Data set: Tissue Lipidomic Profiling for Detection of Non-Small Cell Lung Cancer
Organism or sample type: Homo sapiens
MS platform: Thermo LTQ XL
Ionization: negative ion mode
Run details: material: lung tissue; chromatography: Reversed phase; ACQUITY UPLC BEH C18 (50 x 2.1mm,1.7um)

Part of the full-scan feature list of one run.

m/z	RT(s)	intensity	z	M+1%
942.7194	864	2.1e5	1	66
838.6973	864	2.0e5	-	-
173.6604	864	1.1e5	-	-
778.6523	864	8.1e4	-	-
743.6532	864	7.5e4	-	-
220.0624	864	5.2e4	-	-
1009.7503	865	2.7e5	1	64
808.6137	865	2.6e5	-	-
802.6334	865	1.4e5	1	45
186.0665	865	7.6e4	-	-
235.9258	865	7.5e4	-	-
872.7216	865	7.4e4	-	-
798.6399	865	7.2e4	-	-
794.6503	865	6.9e4	-	-
470.1519	865	4.7e4	-	-
724.6473	866	2.1e5	-	-
1170.7681	866	1.2e5	1	87
1059.7649	866	9.9e4	-	-
135.0301	866	8.8e4	-	-
897.6411	866	8.2e4	-	-
174.0301	866	8.1e4	-	-
878.6645	866	8.0e4	-	-
824.6579	866	7.8e4	-	-
1036.7703	866	6.6e4	-	-
166.0401	866	6.2e4	-	-
111.0187	866	5.8e4	-	-
549.1674	866	5.8e4	-	-
250.1449	866	5.5e4	-	-
292.0555	866	5.0e4	-	-
874.6942	867	1.4e5	-	-
952.7433	867	8.1e4	-	-
121.0031	867	6.6e4	-	-
150.0299	867	5.4e4	-	-
884.7210	868	2.4e5	1	63
120.0190	868	1.1e5	-	-
129.0545	868	6.0e4	-	-
735.5960	868	5.5e4	-	-
781.6379	868	5.3e4	-	-
666.6414	869	5.8e5	1	38
900.6710	869	3.0e5	1	49
1123.7819	869	1.4e5	1	49
158.0713	869	7.1e4	-	-
734.6279	869	6.1e4	-	-
213.0774	869	5.4e4	-	-
1073.7663	869	4.6e4	-	-
692.6570	871	4.1e5	1	55
904.7011	871	1.9e5	1	60
181.0792	871	1.2e5	-	-
790.6540	871	1.0e5	-	-
197.0660	871	9.6e4	-	-
196.0622	871	9.3e4	-	-
875.6932	871	8.7e4	-	-
930.7176	871	7.5e4	-	-
159.0554	871	7.2e4	-	-
1085.7812	871	6.1e4	-	-
118.0285	871	5.1e4	-	-
889.7387	872	2.2e5	1	65
131.0354	872	1.5e5	-	-
145.0396	872	1.1e5	-	-
723.6707	872	1.1e5	-	-
1004.7707	872	7.7e4	1	81
162.0663	872	7.2e4	-	-
117.0188	872	6.3e4	-	-
756.6708	872	6.2e4	-	-
173.0348	872	5.9e4	-	-
229.9156	872	5.5e4	-	-
342.1296	872	4.9e4	-	-
189.0074	874	1.7e5	-	-
160.0506	874	1.6e5	-	-
811.6336	874	9.0e4	-	-
278.0396	874	7.4e4	-	-
148.0142	874	6.5e4	-	-
211.0619	874	6.4e4	-	-
184.0618	874	5.9e4	-	-
198.0665	874	5.3e4	-	-
194.0353	874	4.8e4	-	-
876.7077	875	3.3e5	1	46
902.7229	875	1.5e5	1	62
650.6452	875	1.1e5	-	-
181.0604	875	6.1e4	-	-
185.0348	875	5.8e4	-	-
873.6850	875	5.4e4	-	-
725.6425	876	5.3e5	1	44
698.6234	876	4.5e5	-	-
812.6557	876	3.0e5	1	57
700.6225	876	1.7e5	1	35
740.6785	876	1.6e5	1	73
980.7709	876	1.0e5	1	54
212.9103	876	7.1e4	-	-
154.0400	876	7.0e4	-	-
150.0298	876	4.9e4	-	-
790.5581	877	2.9e5	1	47
838.6699	877	2.0e5	1	60
808.6654	877	1.1e5	-	-
129.9745	877	6.4e4	-	-
149.0233	877	5.0e4	-	-
757.6696	877	4.8e4	-	-
175.0616	877	4.8e4	-	-
842.6662	878	1.8e5	1	49
144.0556	879	2.0e5	-	-
806.6503	879	7.1e4	-	-
157.0397	879	7.0e4	-	-
164.0636	879	6.2e4	-	-
170.0462	879	5.1e4	-	-
755.6544	879	5.0e4	-	-
523.0897	881	1.7e5	-	-
814.6689	881	1.3e5	1	53
985.7495	881	1.3e5	1	62
297.0692	881	9.7e4	-	-
143.0239	881	8.8e4	-	-
469.9865	881	6.4e4	-	-
193.0511	881	5.9e4	-	-
222.0416	881	5.5e4	-	-
166.0137	881	4.7e4	-	-
918.7181	882	4.1e5	1	55
1011.7654	882	2.0e5	1	66
239.0283	882	1.6e5	-	-
226.9781	882	1.4e5	-	-
116.9196	882	7.0e4	-	-
174.8281	882	7.0e4	-	-
686.6024	882	6.3e4	-	-
236.0286	882	4.6e4	-	-
748.6445	883	2.8e5	1	42
706.6731	883	1.8e5	1	35
944.7345	883	1.6e5	1	81
988.7756	883	1.4e5	1	49
1014.7895	883	9.2e4	-	-
144.0267	883	5.5e4	-	-
139.0501	883	5.5e4	-	-
202.0616	883	5.1e4	-	-
225.0125	884	2.7e5	-	-
1026.7758	884	1.2e5	1	74
1037.7815	884	1.2e5	1	47
670.6292	884	7.0e4	-	-
198.0666	884	6.6e4	-	-
170.9433	884	5.5e4	-	-
317.0505	884	4.6e4	-	-
710.6674	885	4.6e5	1	47
778.6543	885	3.5e5	1	48
182.0462	885	9.1e4	-	-
188.0457	885	7.9e4	-	-
164.0456	885	6.5e4	-	-
224.0572	885	5.1e4	-	-
115.9194	886	4.3e5	-	-
727.6584	886	1.1e5	1	56
700.6400	886	9.7e4	-	-
154.9727	886	9.1e4	-	-
792.5748	886	8.2e4	-	-
826.6714	886	7.1e4	-	-
260.9833	886	5.3e4	-	-
938.7601	886	5.0e4	-	-
209.0826	886	4.6e4	-	-
197.9625	888	1.5e5	-	-
181.0793	888	1.2e5	-	-
195.0244	888	9.9e4	-	-
502.0946	888	8.7e4	-	-
357.9530	888	7.7e4	-	-
415.1097	888	7.4e4	-	-
739.6582	889	2.9e5	1	34
856.6848	889	2.0e5	-	-
804.5747	889	1.7e5	1	46
1151.8133	889	5.1e4	-	-
271.1037	890	1.4e5	-	-
176.0457	890	8.9e4	-	-
242.9434	890	8.5e4	-	-
204.9397	890	6.6e4	-	-
442.1208	890	5.7e4	-	-
426.1258	891	3.9e5	1	19
501.0922	891	2.8e5	-	-
354.9517	891	8.2e4	-	-
360.9543	891	8.2e4	-	-
117.0195	891	5.8e4	-	-
198.9410	891	5.1e4	-	-
201.9401	891	5.0e4	-	-
201.0773	891	4.9e4	-	-
470.1267	892	3.0e5	1	24
358.9521	892	2.1e5	-	-
457.1065	892	1.6e5	-	-
100.9322	892	1.1e5	-	-
159.9746	892	9.2e4	-	-
719.2028	892	6.4e4	-	-
213.0413	892	5.1e4	-	-
168.9884	892	4.7e4	-	-
134.0348	893	2.9e5	-	-
206.9722	893	2.7e5	-	-
356.9513	893	1.4e5	-	-
352.9535	893	1.2e5	-	-
289.0557	893	8.5e4	-	-
513.0607	893	7.1e4	-	-
202.9390	893	6.6e4	-	-
308.9517	893	5.2e4	-	-
109.0394	895	2.6e5	-	-
445.0735	895	1.7e5	-	-
145.0510	895	1.7e5	-	-
146.9648	895	1.5e5	-	-
132.0555	895	1.5e5	-	-
174.8280	895	1.4e5	-	-
112.9885	895	8.8e4	-	-
471.0263	895	7.2e4	-	-
156.8938	895	6.9e4	-	-
